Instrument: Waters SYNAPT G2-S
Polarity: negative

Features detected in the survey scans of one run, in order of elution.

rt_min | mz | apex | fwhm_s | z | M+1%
2.05 | 313.055 | 2.7e3 | 7 | - | -
2.05 | 264.983 | 2.2e3 | 4 | - | -
2.05 | 217.107 | 2.1e3 | 5 | - | -
2.05 | 252.088 | 1.7e3 | 5 | - | -
2.05 | 445.073 | 1.6e3 | 7 | - | -
2.05 | 431.152 | 1.4e3 | 5 | - | -
2.05 | 372.129 | 1.1e3 | 7 | - | -
2.05 | 213.076 | 9.5e2 | 6 | - | -
2.05 | 178.984 | 9.2e2 | 6 | - | -
2.05 | 416.162 | 8.3e2 | 7 | - | -
2.05 | 296.058 | 4.4e2 | 9 | - | -
2.07 | 167.071 | 5.3e3 | 5 | - | -
2.07 | 149.061 | 4.7e3 | 5 | - | -
2.07 | 133.029 | 4.2e3 | 3 | - | -
2.07 | 329.086 | 3.8e3 | 6 | - | -
2.07 | 229.017 | 3.7e3 | 6 | - | -
2.07 | 457.179 | 2.9e3 | 6 | - | -
2.07 | 190.054 | 2.3e3 | 3 | - | -
2.07 | 289.001 | 2.3e3 | 12 | - | -
2.07 | 209.045 | 1.3e3 | 6 | - | -
2.07 | 103.004 | 6.9e2 | 8 | - | -
2.08 | 497.072 | 5.2e3 | 4 | - | -
2.08 | 675.153 | 4.3e3 | 4 | - | -
2.08 | 511.051 | 3.4e3 | 5 | - | -
2.08 | 195.066 | 3.0e3 | 4 | - | -
2.08 | 123.009 | 2.3e3 | 4 | - | -
2.08 | 256.975 | 2.3e3 | 6 | - | -
2.08 | 365.143 | 2.2e3 | 6 | - | -
2.08 | 253.071 | 2.0e3 | 9 | - | -
2.08 | 216.087 | 1.9e3 | 3 | - | -
2.08 | 290.033 | 1.6e3 | 8 | - | -
2.08 | 211.060 | 8.0e2 | 8 | - | -
2.08 | 523.143 | 6.8e2 | 5 | - | -
2.10 | 292.085 | 5.2e3 | 5 | - | -
2.10 | 387.127 | 3.3e3 | 7 | 1 | 18
2.10 | 191.034 | 3.2e3 | 4 | - | -
2.10 | 291.017 | 3.1e3 | 5 | - | -
2.10 | 269.044 | 2.1e3 | 14 | - | -
2.10 | 707.107 | 1.0e3 | 6 | - | -
2.10 | 375.031 | 7.2e2 | 6 | - | -
2.10 | 331.099 | 4.2e2 | 13 | - | -
2.12 | 364.015 | 5.1e3 | 4 | 1 | 18
2.12 | 383.096 | 4.6e3 | 3 | - | -
2.12 | 332.080 | 2.2e3 | 5 | - | -
2.12 | 244.028 | 2.2e3 | 3 | - | -
2.12 | 582.085 | 2.2e3 | 5 | - | -
2.12 | 259.028 | 2.1e3 | 8 | - | -
2.12 | 415.086 | 2.0e3 | 5 | - | -
2.12 | 260.024 | 1.7e3 | 4 | - | -
2.12 | 349.095 | 1.1e3 | 5 | - | -
2.12 | 318.063 | 7.5e2 | 11 | - | -
2.12 | 345.115 | 6.3e2 | 6 | - | -
2.12 | 190.018 | 6.0e2 | 27 | - | -
2.12 | 131.036 | 4.5e2 | 10 | - | -
2.13 | 315.017 | 4.3e3 | 4 | - | -
2.13 | 287.055 | 2.6e3 | 3 | - | -
2.13 | 869.137 | 2.5e3 | 3 | - | -
2.13 | 167.035 | 2.3e3 | 5 | - | -
2.13 | 703.192 | 1.7e3 | 6 | - | -
2.13 | 264.984 | 1.7e3 | 4 | - | -
2.13 | 137.024 | 1.4e3 | 4 | - | -
2.13 | 108.022 | 1.3e3 | 7 | - | -
2.13 | 214.108 | 1.2e3 | 14 | - | -
2.13 | 601.081 | 1.0e3 | 4 | - | -
2.13 | 192.981 | 9.9e2 | 5 | - | -
2.15 | 119.050 | 5.1e3 | 8 | - | -
2.15 | 266.993 | 3.5e3 | 4 | - | -
2.15 | 633.179 | 3.4e3 | 4 | 1 | 38
2.15 | 594.144 | 3.4e3 | 3 | - | -
2.15 | 348.129 | 2.9e3 | 8 | - | -
2.15 | 679.128 | 2.7e3 | 4 | - | -
2.15 | 317.032 | 2.4e3 | 7 | - | -
2.15 | 274.986 | 2.3e3 | 4 | - | -
2.15 | 123.045 | 1.8e3 | 5 | - | -
2.15 | 299.022 | 1.5e3 | 6 | - | -
2.15 | 139.039 | 9.3e2 | 4 | - | -
2.15 | 637.100 | 8.2e2 | 8 | - | -
2.15 | 351.163 | 7.8e2 | 8 | - | -
2.15 | 369.081 | 7.2e2 | 7 | - | -
2.17 | 181.050 | 5.1e3 | 6 | - | -
2.17 | 646.119 | 3.5e3 | 3 | - | -
2.17 | 220.061 | 3.5e3 | 3 | - | -
2.17 | 457.179 | 2.9e3 | 4 | - | -
2.17 | 241.119 | 2.9e3 | 5 | - | -
2.17 | 137.060 | 2.2e3 | 7 | - | -
2.17 | 495.972 | 2.0e3 | 5 | - | -
2.17 | 405.209 | 1.8e3 | 6 | - | -
2.17 | 661.174 | 1.1e3 | 4 | - | -
2.17 | 259.118 | 1.1e3 | 9 | - | -
2.17 | 335.117 | 1.0e3 | 7 | - | -
2.17 | 334.096 | 9.4e2 | 5 | - | -
2.19 | 375.128 | 3.6e3 | 5 | - | -
2.19 | 425.009 | 3.1e3 | 5 | - | -
2.19 | 628.164 | 2.4e3 | 4 | - | -
2.19 | 212.396 | 1.9e3 | 5 | - | -
2.19 | 687.138 | 1.5e3 | 5 | - | -
2.19 | 357.118 | 1.2e3 | 8 | - | -
2.19 | 212.454 | 9.2e2 | 7 | - | -
2.19 | 218.013 | 7.5e2 | 15 | - | -
2.20 | 159.066 | 5.2e3 | 4 | - | -
2.20 | 278.999 | 3.5e3 | 8 | - | -
2.20 | 230.103 | 3.3e3 | 5 | - | -
2.20 | 462.964 | 2.6e3 | 6 | - | -
2.20 | 385.112 | 1.8e3 | 5 | - | -
2.20 | 212.385 | 1.5e3 | 5 | - | -
2.20 | 404.197 | 1.3e3 | 5 | - | -
2.20 | 172.097 | 1.1e3 | 9 | - | -
2.20 | 326.134 | 8.9e2 | 7 | - | -
2.20 | 523.178 | 8.6e2 | 6 | - | -
2.23 | 307.084 | 4.5e3 | 4 | - | -
2.23 | 247.027 | 4.2e3 | 5 | - | -
2.23 | 270.007 | 2.7e3 | 5 | - | -
2.23 | 563.136 | 2.7e3 | 5 | - | -
2.23 | 188.092 | 2.7e3 | 5 | - | -
2.23 | 387.127 | 2.4e3 | 7 | - | -
2.23 | 341.085 | 2.2e3 | 7 | - | -
2.23 | 662.111 | 1.9e3 | 5 | - | -
2.23 | 194.054 | 1.5e3 | 10 | - | -
2.23 | 776.141 | 1.3e3 | 6 | - | -
2.23 | 336.111 | 1.3e3 | 10 | - | -
2.23 | 630.180 | 1.1e3 | 7 | - | -
2.23 | 226.018 | 9.8e2 | 5 | - | -
2.23 | 304.084 | 8.5e2 | 7 | - | -
2.23 | 349.001 | 7.9e2 | 12 | - | -
2.23 | 371.096 | 7.3e2 | 6 | - | -
2.23 | 107.050 | 6.5e2 | 7 | - | -
2.25 | 612.170 | 4.3e3 | 7 | - | -
2.25 | 275.003 | 2.4e3 | 8 | - | -
2.25 | 449.106 | 2.0e3 | 6 | - | -
2.25 | 340.092 | 1.5e3 | 5 | - | -
2.25 | 150.032 | 1.2e3 | 3 | - | -
2.25 | 267.134 | 8.3e2 | 5 | - | -
2.25 | 345.117 | 6.2e2 | 15 | - | -
2.25 | 199.007 | 5.6e2 | 6 | - | -
2.27 | 327.106 | 4.1e3 | 7 | - | -
2.27 | 230.012 | 1.2e3 | 11 | - | -
2.27 | 482.166 | 7.6e2 | 6 | - | -
2.27 | 157.014 | 5.7e2 | 6 | - | -
2.27 | 499.087 | 5.6e2 | 11 | - | -
2.28 | 379.089 | 4.8e3 | 4 | - | -
2.28 | 239.057 | 2.5e3 | 4 | - | -
2.28 | 343.101 | 2.4e3 | 6 | - | -
2.28 | 335.131 | 2.4e3 | 4 | - | -
2.28 | 377.143 | 2.1e3 | 9 | - | -
2.28 | 413.088 | 1.9e3 | 4 | - | -
2.28 | 261.124 | 1.8e3 | 4 | - | -
2.28 | 124.040 | 1.5e3 | 5 | - | -
2.28 | 191.019 | 1.4e3 | 25 | - | -
2.28 | 223.063 | 1.4e3 | 5 | - | -
2.28 | 413.143 | 1.2e3 | 8 | - | -
2.28 | 289.002 | 1.1e3 | 9 | - | -
2.28 | 345.152 | 1.1e3 | 5 | - | -
2.28 | 348.109 | 1.1e3 | 10 | - | -
2.28 | 288.090 | 1.0e3 | 7 | - | -
2.28 | 445.205 | 9.6e2 | 5 | - | -
2.28 | 300.054 | 9.4e2 | 3 | - | -
2.28 | 433.169 | 6.7e2 | 14 | - | -
2.30 | 529.060 | 3.9e3 | 4 | - | -
2.30 | 371.132 | 3.4e3 | 4 | - | -
2.30 | 543.041 | 2.5e3 | 6 | 1 | 30
2.30 | 381.011 | 2.4e3 | 22 | - | -
2.30 | 327.070 | 2.2e3 | 5 | - | -
2.30 | 259.994 | 2.0e3 | 10 | - | -
2.30 | 187.007 | 1.6e3 | 11 | - | -
2.30 | 206.082 | 1.6e3 | 5 | - | -
2.30 | 271.060 | 1.3e3 | 8 | - | -
2.30 | 149.061 | 1.2e3 | 11 | - | -
2.30 | 383.041 | 1.1e3 | 6 | - | -
2.30 | 375.082 | 1.1e3 | 4 | - | -
2.30 | 445.075 | 1.0e3 | 8 | - | -
2.30 | 111.009 | 8.8e2 | 10 | - | -
2.30 | 489.122 | 8.7e2 | 7 | - | -
2.30 | 103.004 | 8.1e2 | 11 | - | -
2.30 | 129.019 | 5.5e2 | 5 | - | -
2.30 | 360.116 | 4.8e2 | 6 | - | -
2.30 | 420.177 | 4.2e2 | 5 | - | -
2.32 | 642.086 | 5.1e3 | 4 | - | -
2.32 | 167.035 | 4.3e3 | 5 | - | -
2.32 | 263.022 | 4.2e3 | 3 | - | -
2.32 | 318.099 | 4.1e3 | 6 | - | -
2.32 | 248.095 | 3.3e3 | 5 | - | -
2.32 | 207.066 | 3.3e3 | 4 | - | -
2.32 | 378.157 | 3.0e3 | 6 | 1 | 28
2.32 | 639.224 | 2.4e3 | 3 | - | -
2.32 | 351.017 | 1.9e3 | 8 | - | -
2.32 | 281.114 | 1.5e3 | 4 | - | -
2.32 | 163.076 | 1.5e3 | 3 | - | -
2.32 | 240.980 | 1.1e3 | 6 | - | -
2.32 | 334.131 | 1.0e3 | 6 | - | -
2.32 | 228.124 | 1.0e3 | 7 | - | -
2.32 | 441.174 | 7.4e2 | 7 | - | -
2.32 | 407.193 | 5.6e2 | 9 | - | -
2.32 | 431.152 | 4.8e2 | 19 | - | -
2.32 | 301.127 | 4.1e2 | 5 | - | -
2.33 | 273.090 | 5.2e3 | 4 | - | -
2.33 | 417.173 | 4.9e3 | 11 | 1 | 26
2.33 | 574.151 | 4.6e3 | 3 | - | -
2.33 | 355.137 | 2.6e3 | 5 | - | -
2.33 | 329.087 | 1.8e3 | 4 | - | -
2.33 | 344.180 | 1.6e3 | 6 | - | -
